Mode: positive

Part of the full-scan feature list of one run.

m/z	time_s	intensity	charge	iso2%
182.993	243	1.6e1	-	-
310.549	243	8.1e0	-	-
593.143	244	2.5e1	-	-
588.150	244	2.2e1	-	-
593.605	244	1.4e1	-	-
728.224	245	1.9e1	-	-
331.059	245	7.1e0	-	-
727.210	245	4.3e1	-	-
111.519	246	4.1e0	-	-
130.968	246	2.5e1	-	-
139.972	247	1.3e1	-	-
142.968	247	1.2e1	-	-
613.162	247	1.2e1	-	-
448.111	247	3.6e1	-	-
151.046	248	3.1e1	-	-
112.018	248	1.1e1	-	-
114.975	248	9.6e0	-	-
565.712	249	1.1e1	-	-
1184.219	250	1.6e1	-	-
567.966	250	1.5e1	-	-
664.088	250	3.8e1	-	-
330.562	250	2.3e1	-	-
185.994	251	1.4e1	-	-
139.975	251	1.2e1	-	-
102.094	253	2.6e1	-	-
110.022	253	1.1e1	-	-
757.222	254	1.7e1	-	-
112.022	254	1.2e1	-	-
100.511	254	9.1e0	-	-
611.179	255	2.5e1	-	-
128.960	255	3.4e1	-	-
112.018	255	1.2e1	-	-
618.116	256	6.8e0	-	-
155.010	257	3.0e1	-	-
599.363	257	1.1e1	-	-
647.108	257	7.1e0	-	-
617.155	257	3.0e1	-	-
1244.260	257	1.0e1	-	-
694.101	257	9.2e0	-	-
100.509	257	7.9e0	-	-
